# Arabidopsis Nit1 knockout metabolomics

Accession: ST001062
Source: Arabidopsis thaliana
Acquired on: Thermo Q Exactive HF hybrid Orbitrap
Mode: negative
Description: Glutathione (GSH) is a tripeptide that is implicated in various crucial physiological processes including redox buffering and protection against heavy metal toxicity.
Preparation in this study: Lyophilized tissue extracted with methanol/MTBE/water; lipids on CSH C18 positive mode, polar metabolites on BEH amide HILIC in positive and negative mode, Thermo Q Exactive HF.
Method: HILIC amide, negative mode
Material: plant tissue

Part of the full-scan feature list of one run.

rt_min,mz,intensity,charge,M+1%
5.31,91.003,1.6e6,-,-
5.31,365.036,6.8e5,1,18
5.32,96.959,7.8e5,-,-
5.32,83.013,5.1e5,-,-
5.33,327.109,1.0e6,1,18
5.34,103.002,4.4e5,-,-
5.36,481.121,8.5e5,1,20
5.36,292.083,4.3e5,1,22
5.37,85.028,1.0e6,-,-
5.37,175.024,9.4e5,1,7
5.37,100.003,5.8e5,1,5
5.37,101.023,5.8e5,-,-
5.37,229.997,4.9e5,1,20
5.37,475.172,3.9e5,1,25
5.37,136.862,2.9e5,-,-
5.37,325.068,2.7e5,-,-
5.38,132.867,1.1e6,-,-
5.38,554.347,9.4e5,1,28
5.38,133.013,4.9e5,-,-
5.38,146.965,4.2e5,-,-
5.39,325.114,1.0e6,1,14
5.39,400.074,2.8e5,1,18
5.40,273.025,5.0e5,1,12
5.40,194.049,3.5e5,-,-
5.40,112.987,1.6e6,-,-
5.40,492.104,5.3e5,1,25
5.44,207.029,2.5e6,1,12
5.44,497.168,9.2e5,1,27
5.44,96.959,8.2e5,-,-
5.44,363.074,5.5e5,-,-
5.44,441.143,2.5e5,-,-
5.44,91.002,1.8e6,-,-
5.44,101.023,4.7e5,-,-
5.44,436.074,3.2e5,-,-
5.44,135.017,2.7e5,-,-
5.45,248.582,3.9e5,-,-
5.46,437.040,7.1e5,-,-
5.46,120.016,4.4e5,-,-
5.47,84.768,3.4e6,-,-
5.47,297.119,3.0e6,1,16
5.47,115.002,2.9e6,1,6
5.47,149.023,2.4e6,1,9
5.47,179.071,2.2e6,1,14
5.47,84.769,2.1e6,-,-
5.47,164.047,1.6e6,1,11
5.47,71.012,1.5e6,-,-
5.47,531.100,1.0e6,1,22
5.47,121.028,9.5e5,-,-
5.47,679.153,8.9e5,1,29
5.47,438.998,8.8e5,1,25
5.47,85.019,6.3e5,-,-
5.47,323.042,5.1e5,-,-
5.47,717.109,3.9e5,-,-
5.47,71.011,3.5e5,-,-
5.47,337.361,3.5e5,-,-
5.47,85.020,3.4e5,-,-
5.47,385.154,3.1e5,-,-
5.47,481.120,3.1e5,-,-
5.47,533.166,2.6e5,-,-
5.47,701.135,2.5e5,-,-
5.47,248.080,1.5e6,-,-
5.47,307.084,1.4e6,1,10
5.47,306.088,4.0e5,-,-
5.47,189.033,3.9e5,-,-
5.47,331.572,3.7e5,-,-
5.47,346.828,3.6e5,-,-
5.47,208.037,2.4e5,-,-
5.49,96.959,4.1e6,-,-
5.49,151.025,1.2e6,-,-
5.50,502.015,3.0e5,-,-
5.51,514.019,2.8e6,1,19
5.51,91.002,1.9e6,-,-
5.51,108.515,1.2e6,-,-
5.51,108.518,6.2e5,-,-
5.51,869.132,4.3e5,-,-
5.51,438.054,3.8e5,-,-
5.51,241.072,3.8e5,2,35
5.51,319.094,3.3e5,-,-
5.53,114.030,2.0e6,1,3
5.54,97.003,1.5e6,-,-
5.54,158.033,4.7e5,-,-
5.54,140.009,2.8e5,-,-
5.55,115.002,1.2e6,-,-
5.55,250.072,7.9e5,1,13
5.55,645.258,4.3e5,1,38
5.55,339.041,2.6e5,-,-
5.56,319.067,1.1e6,1,14
5.56,132.867,5.8e5,-,-
5.56,103.002,4.3e5,-,-
5.56,237.040,3.4e5,-,-
5.56,325.114,3.0e5,-,-
5.56,338.089,2.9e5,-,-
5.57,405.177,4.8e5,1,19
5.57,91.002,1.9e6,-,-
5.58,211.024,1.7e6,-,-
5.58,315.109,3.5e5,-,-
5.61,91.003,1.6e6,1,4
5.61,128.958,2.5e5,-,-
5.62,275.152,1.4e6,1,15
5.62,112.987,1.2e6,-,-
5.62,339.091,9.5e5,1,11
5.62,347.026,9.2e5,-,-
5.62,115.002,8.0e5,-,-
5.62,356.084,6.4e5,1,10
5.62,133.050,4.9e5,-,-
5.62,440.024,4.8e5,-,-
5.62,299.090,4.0e5,-,-
5.62,326.109,4.0e5,-,-
5.62,339.186,3.4e5,-,-
5.62,293.088,3.1e5,-,-
5.62,365.036,3.1e5,-,-
5.62,338.953,2.9e5,-,-
5.62,241.035,2.8e5,-,-
5.62,229.119,2.8e5,-,-
5.62,474.148,2.7e5,1,33
5.62,435.057,2.6e5,-,-
5.62,83.013,2.8e5,-,-
5.63,351.166,5.4e5,-,-
5.64,489.152,7.0e5,1,28
5.64,209.066,2.8e5,-,-
5.65,134.864,3.9e5,-,-
5.65,535.146,2.8e5,1,21
5.65,144.001,2.5e5,-,-
5.66,99.008,2.9e6,-,-
5.66,561.158,6.3e5,1,23
5.66,297.119,4.0e5,1,14
5.66,408.043,3.3e5,1,17
5.67,236.005,3.5e6,-,-
5.67,129.018,2.8e6,-,-
5.67,544.168,1.9e6,1,24
5.67,508.099,1.5e6,1,17
5.67,464.278,1.4e6,1,26
5.67,192.033,5.6e5,-,-
5.67,100.003,5.4e5,-,-
5.67,101.023,5.0e5,-,-
5.67,72.992,4.5e5,-,-
5.67,292.031,4.0e5,-,-
5.67,565.193,3.7e5,1,30
5.67,208.985,3.3e5,-,-
5.67,146.965,3.1e5,-,-
5.67,63.503,2.8e5,-,-
5.69,241.899,4.9e5,-,-
5.70,407.110,4.8e5,1,13
5.70,306.962,2.2e6,-,-
5.70,457.208,7.4e5,1,29
5.70,206.049,6.4e5,-,-
5.70,411.203,5.6e5,1,23
5.70,473.203,3.5e5,1,31
5.70,221.066,3.0e5,-,-
5.70,344.027,3.0e5,-,-
5.70,401.109,2.5e5,-,-
5.71,341.124,9.1e5,1,15
5.71,187.860,9.0e5,-,-
5.71,214.880,6.2e5,-,-
5.71,189.857,4.9e5,-,-
5.71,160.841,3.9e5,-,-
5.71,162.838,3.5e5,-,-
5.73,98.955,4.2e5,-,-
5.74,320.959,1.1e6,-,-
5.74,194.927,1.0e6,-,-
5.74,95.951,9.3e5,-,-
5.74,105.262,8.0e5,-,-
5.74,241.002,7.9e5,-,-
5.74,105.510,7.8e5,-,-
5.74,95.949,5.9e5,-,-
5.74,134.894,3.7e5,-,-
5.74,105.264,3.2e5,-,-
5.74,197.807,3.0e5,-,-
5.74,420.889,2.8e5,-,-
5.74,504.009,2.6e5,-,-
5.74,259.013,2.5e5,-,-
5.75,105.014,2.7e6,-,-
5.75,424.038,2.2e6,1,11
5.75,223.028,8.4e5,-,-
5.75,452.019,8.2e5,1,13
5.75,518.013,7.7e5,1,20
5.75,74.989,7.1e5,-,-
5.75,409.725,4.6e5,-,-
5.75,105.513,4.0e5,-,-
5.75,74.990,4.0e5,-,-
5.75,257.993,3.0e5,-,-
5.76,178.036,1.1e6,-,-
5.76,207.051,3.7e5,-,-
5.76,531.975,2.8e5,-,-
5.76,483.991,2.6e5,-,-
5.76,100.932,6.9e5,-,-
5.76,189.857,4.3e5,-,-
5.78,133.050,9.6e5,-,-
5.78,623.163,7.6e5,1,37
5.78,309.062,3.7e5,-,-
5.78,292.031,2.8e5,-,-
5.78,593.152,2.5e5,-,-
5.79,237.025,4.5e5,-,-
5.79,63.503,2.7e5,-,-
5.80,212.075,3.8e6,-,-
5.80,91.002,2.0e6,-,-
5.80,833.520,1.9e6,1,47
5.81,236.005,3.6e6,-,-
5.81,831.505,2.6e6,1,50
5.81,133.050,1.0e6,1,7
5.81,371.135,6.2e5,1,20
5.81,147.065,5.9e5,1,8
5.81,195.029,5.7e5,-,-
5.81,85.028,5.4e5,-,-
5.81,135.011,4.0e5,1,6
5.81,226.108,3.6e5,-,-
5.81,429.177,3.4e5,1,22
5.81,325.114,2.5e5,-,-
5.82,431.120,2.1e6,1,19
5.82,385.114,1.6e6,1,18
5.82,100.003,3.8e5,-,-
5.82,325.078,3.5e5,1,16
5.82,175.060,3.1e5,-,-
5.82,448.110,3.1e5,1,23
5.83,221.118,5.0e5,1,11
5.83,132.867,4.4e5,-,-
5.83,72.992,3.3e5,-,-
5.83,224.005,2.7e5,-,-
5.83,629.263,2.5e5,1,47
5.84,544.168,3.2e6,1,23
5.84,498.162,3.2e6,1,27
5.84,129.018,2.7e6,1,7
5.84,487.125,2.2e6,1,28
5.84,133.013,1.4e6,1,6
5.84,94.980,7.2e5,-,-
5.84,101.023,6.3e5,1,8
5.84,175.024,5.8e5,-,-
5.84,347.026,5.2e5,1,17
5.84,289.057,4.4e5,-,-
5.84,242.015,3.0e5,-,-
5.84,473.203,2.8e5,1,26
5.84,679.153,2.7e5,1,38
5.84,223.025,2.8e6,1,11
5.84,561.158,1.6e6,1,27
5.84,111.008,1.5e6,-,-
5.84,185.031,1.3e6,-,-
5.84,534.139,5.4e5,-,-
5.84,286.057,3.2e5,-,-
5.84,142.025,3.1e5,-,-
5.84,594.151,3.0e5,-,-
5.84,174.012,3.0e5,1,17
5.84,237.008,2.5e5,1,27
5.86,287.008,9.0e5,1,9
5.87,99.008,2.6e6,-,-
5.87,241.998,7.4e5,-,-
5.87,310.093,5.4e5,1,17
5.87,214.880,4.0e5,-,-
5.87,492.104,3.3e5,-,-
5.87,197.066,2.8e6,1,7
5.87,187.860,4.5e5,-,-
5.87,187.037,3.8e5,-,-
5.87,208.985,3.8e5,-,-
5.87,113.023,3.0e5,-,-
5.87,147.029,3.0e5,-,-
5.87,189.857,2.8e5,-,-
5.88,173.008,4.0e6,-,-
5.88,374.059,2.4e6,1,12
5.88,191.019,2.1e6,1,8
5.88,365.124,1.3e6,1,21
5.88,460.132,1.2e6,1,22
5.88,179.055,1.1e6,1,7
5.88,228.037,9.8e5,-,-
5.88,89.023,7.7e5,1,2
5.88,85.028,6.0e5,1,4
5.88,535.146,5.7e5,1,26
5.88,215.032,4.2e5,-,-
5.88,369.083,3.5e5,1,16
5.88,499.173,3.4e5,1,25
5.88,87.007,3.2e5,-,-
5.88,146.965,2.9e5,-,-
5.88,225.061,2.8e5,-,-
5.88,181.017,2.6e5,-,-
5.88,83.013,2.6e5,-,-
5.88,117.018,2.5e5,-,-
5.89,145.013,7.4e5,-,-
5.89,132.867,7.3e5,-,-
5.89,134.864,4.5e5,-,-
5.89,100.003,4.3e5,-,-
5.89,112.984,3.6e5,-,-
5.89,161.045,3.1e5,-,-
5.90,242.052,3.8e5,-,-
5.90,339.108,3.2e6,1,18
5.90,133.050,8.3e5,-,-
5.90,406.031,6.3e5,1,18
5.90,656.148,4.1e5,1,32
5.90,357.119,3.2e5,1,8
5.93,533.167,3.6e5,1,30
5.93,365.036,2.6e5,-,-
5.94,149.023,2.3e6,-,-
5.94,91.002,1.9e6,-,-
5.94,339.180,4.7e5,-,-
5.95,403.053,6.0e5,1,9
5.95,701.135,3.7e5,1,34
5.95,717.109,3.2e5,-,-
5.96,208.037,2.8e6,1,11
5.96,164.047,2.8e6,1,9
5.96,71.013,2.5e6,-,-
5.96,84.769,2.5e6,-,-
5.96,225.065,2.0e6,-,-
5.96,223.071,1.5e6,-,-
5.96,223.074,1.4e6,-,-
5.96,339.041,9.1e5,-,-
5.96,207.030,8.1e5,-,-
5.96,163.039,7.6e5,-,-
5.96,519.099,5.0e5,-,-
5.96,85.020,4.1e5,-,-
5.96,75.463,4.0e5,-,-
5.96,513.089,3.7e5,-,-
5.96,322.065,3.6e5,-,-
5.96,135.044,3.6e5,-,-
5.96,119.049,3.1e5,-,-
5.96,68.006,2.9e5,-,-
5.96,355.067,2.8e5,-,-
5.96,383.062,2.7e5,-,-
5.96,219.046,2.5e5,-,-
5.96,549.110,2.4e5,-,-
5.97,339.096,2.4e6,-,-
5.97,75.462,1.2e6,-,-
5.97,223.124,7.3e5,-,-
5.97,371.135,5.5e5,-,-
5.97,337.365,4.9e5,-,-
5.97,169.788,3.9e5,-,-
5.97,75.573,3.6e5,-,-
5.97,340.792,4.9e5,-,-
5.97,337.150,4.8e5,-,-
5.97,346.831,4.1e5,-,-
5.97,331.569,3.8e5,-,-
5.97,222.148,2.6e5,-,-
5.97,223.978,2.5e5,-,-
5.98,557.022,1.4e6,-,-
5.98,259.013,1.0e6,-,-
5.98,119.266,1.0e6,-,-
5.98,817.146,8.8e5,1,40
5.98,119.269,5.3e5,-,-
5.98,340.051,4.4e5,-,-
5.98,331.574,3.8e5,-,-
5.98,226.068,2.7e5,-,-
5.98,96.941,2.6e5,-,-
5.99,320.959,8.0e5,-,-
5.99,228.857,4.1e5,-,-
5.99,563.102,3.8e5,-,-
6.00,193.014,9.9e5,-,-
6.00,179.071,6.8e5,-,-
6.00,439.035,3.0e5,-,-
6.00,310.093,2.8e5,-,-
6.00,340.193,2.7e5,-,-
6.00,84.768,3.9e6,-,-
6.00,241.002,2.8e6,-,-
6.00,115.002,2.7e6,-,-
6.00,121.028,2.2e6,-,-
6.00,98.955,1.6e6,-,-
6.00,438.043,1.5e6,-,-
6.00,225.865,1.4e6,-,-
6.00,379.943,1.3e6,-,-
6.00,146.904,1.1e6,-,-
6.00,80.964,8.2e5,-,-
6.00,176.916,7.9e5,-,-
6.00,85.019,6.9e5,-,-
6.00,71.011,4.6e5,-,-
6.00,340.187,3.2e5,-,-
6.00,74.996,2.8e5,-,-
6.01,527.011,3.3e6,1,22
6.01,111.763,2.4e6,-,-
6.01,438.998,2.0e6,1,27
6.01,321.062,1.8e6,-,-
6.01,111.766,1.3e6,-,-
6.01,787.135,1.1e6,1,35
6.01,285.001,1.0e6,-,-
6.01,545.022,9.4e5,-,-
6.01,895.116,8.1e5,-,-
6.01,196.923,6.1e5,-,-
6.01,205.044,5.1e5,-,-
6.01,317.996,3.8e5,-,-
6.01,95.951,3.8e5,-,-
6.01,112.014,3.3e5,-,-
6.01,95.950,2.6e5,-,-
6.02,372.043,8.4e5,-,-
6.03,496.079,8.4e5,-,-
6.03,485.988,5.8e5,-,-
6.04,101.507,7.7e5,-,-
6.04,283.086,7.2e5,-,-
6.04,101.509,4.1e5,-,-
6.04,410.022,3.4e5,-,-
6.04,357.142,2.7e5,-,-
6.04,100.932,6.6e5,-,-
6.05,231.931,7.3e5,-,-
6.05,675.106,4.7e5,-,-
6.06,369.083,1.8e6,1,25
6.06,403.052,8.2e5,-,-
6.06,133.050,7.4e5,-,-
6.06,132.867,3.9e5,-,-
6.06,717.109,3.9e5,1,35
6.06,701.135,3.1e5,-,-
6.06,289.056,3.1e5,-,-
6.06,72.992,2.7e5,-,-
6.07,439.161,1.1e6,1,27
6.08,147.065,2.5e5,-,-
6.08,323.089,2.2e6,1,15
6.08,535.146,4.1e5,1,31
6.08,139.998,2.5e5,-,-
